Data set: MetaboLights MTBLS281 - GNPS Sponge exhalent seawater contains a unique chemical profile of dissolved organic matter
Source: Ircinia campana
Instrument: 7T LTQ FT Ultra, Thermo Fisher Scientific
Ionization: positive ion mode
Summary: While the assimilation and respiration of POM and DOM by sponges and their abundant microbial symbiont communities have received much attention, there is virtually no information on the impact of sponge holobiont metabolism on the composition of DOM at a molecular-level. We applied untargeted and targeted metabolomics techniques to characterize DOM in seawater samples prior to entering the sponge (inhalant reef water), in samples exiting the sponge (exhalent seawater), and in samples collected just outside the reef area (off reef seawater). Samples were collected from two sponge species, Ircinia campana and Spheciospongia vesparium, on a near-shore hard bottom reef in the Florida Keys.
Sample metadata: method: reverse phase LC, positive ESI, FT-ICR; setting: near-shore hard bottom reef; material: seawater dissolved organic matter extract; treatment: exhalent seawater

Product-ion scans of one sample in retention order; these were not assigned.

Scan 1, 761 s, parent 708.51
Dominant, over 25%: m/z 690.175	691.218	699.185
Intermediate, 5 to 25%: m/z 552.903	590.625	591.156	636.472	637.509	646.370	647.144	647.872	654.155	655.092	664.099	665.086	668.040	672.092	672.956	676.038	681.478	699.952
Minor, up to 5%: m/z 291.323	309.322	432.726	433.889	470.408	500.330	525.845	535.066	546.479	569.250	584.149	596.421	602.149	616.364	677.651

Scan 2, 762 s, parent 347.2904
Dominant, over 25%: m/z 174.072	214.166	329.099
Intermediate, 5 to 25%: m/z 155.992	283.152	287.223	301.054	303.170	311.149	315.086	330.151
Minor, up to 5%: m/z 269.161	285.252	302.056	304.188	305.158	318.970	320.177

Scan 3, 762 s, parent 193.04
Dominant, over 25%: m/z 150.981	175.043
Intermediate, 5 to 25%: m/z 133.037	135.028	137.054	147.075	148.839	150.030	151.892	163.997	164.989	174.103	176.080
Minor, up to 5%: m/z 99.077	105.053	107.019	109.018	110.994	118.965	123.009	133.930	136.049	148.061	157.072	161.073	178.124

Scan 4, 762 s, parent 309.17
Dominant, over 25%: m/z 291.141
Intermediate, 5 to 25%: m/z 181.136	245.202	248.980	261.136	263.140	273.061	281.141	290.267	292.112
Minor, up to 5%: m/z 130.120	163.077	217.212	247.163	255.021	262.034	263.990	265.085	266.215	267.067	309.166

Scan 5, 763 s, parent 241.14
Dominant, over 25%: m/z 223.064
Intermediate, 5 to 25%: m/z 163.144	181.205	185.068	195.117	196.966	199.007	205.006	213.029
Minor, up to 5%: m/z 125.139	129.000	133.101	135.017	141.024	152.880	165.078	178.994	191.125	209.152	214.181	224.005

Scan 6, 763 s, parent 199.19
Dominant, over 25%: m/z 181.018
Intermediate, 5 to 25%: m/z 83.065	98.136	112.027	122.026	129.050	143.061	152.890	154.024	156.997	157.963	163.011	171.011	182.025
Minor, up to 5%: m/z 67.061	69.945	72.034	73.976	81.065	86.936	94.978	96.079	97.050	98.942	99.852	106.994	108.148	110.913	115.001	127.983	135.065	140.996	152.155	155.112	156.083	167.028

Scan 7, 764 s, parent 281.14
Dominant, over 25%: m/z 263.037
Intermediate, 5 to 25%: m/z 220.978	235.110	237.011	239.041	245.167	253.114	264.025
Minor, up to 5%: m/z 164.960	179.233	191.135	192.984	199.117	203.109	208.946	217.013	222.020	222.865	233.082	249.154

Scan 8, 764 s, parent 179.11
Dominant, over 25%: m/z 161.013
Intermediate, 5 to 25%: m/z 121.007	122.936	133.076	137.010	151.048	161.867
Minor, up to 5%: m/z 106.995	109.010	119.036	135.053	138.059

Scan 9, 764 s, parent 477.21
Dominant, over 25%: m/z 458.237	459.123
Intermediate, 5 to 25%: m/z 413.230	415.281	431.208	432.228	433.246	441.174	460.081	467.457
Minor, up to 5%: m/z 288.203	321.208	346.108	349.950	371.214	377.099	388.249	391.034	395.272	403.109	414.203	416.236	422.448	423.169	430.228	442.068	444.180	447.223	449.201	468.760

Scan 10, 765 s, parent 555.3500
Dominant, over 25%: m/z 537.135	538.290	546.577
Intermediate, 5 to 25%: m/z 493.294	494.293	508.937	510.194	511.067	512.132	518.842	519.365	520.173	545.717	547.290
Minor, up to 5%: m/z 177.151	229.066	265.296	294.128	373.913	375.172	379.308	417.509	474.801	476.453	478.982	483.942	485.505	492.289	495.059	496.237	497.417	502.071	502.725	509.518	533.189	536.357

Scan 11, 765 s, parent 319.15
Dominant, over 25%: m/z 301.010
Intermediate, 5 to 25%: m/z 255.014	257.040	259.042	273.063	275.035	283.091	302.005
Minor, up to 5%: m/z 209.080	213.150	215.171	217.076	227.253	239.030	241.032	244.985	263.151	265.256	274.149	287.057	291.120

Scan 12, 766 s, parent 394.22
Dominant, over 25%: m/z 376.193	377.062
Intermediate, 5 to 25%: m/z 348.118	349.143	350.127	351.221	358.039	359.061	362.050
Minor, up to 5%: m/z 256.025	307.170	313.162	314.340	319.028	322.242	324.089	330.240	331.239	334.033	336.039	340.909	366.135	372.285	377.892
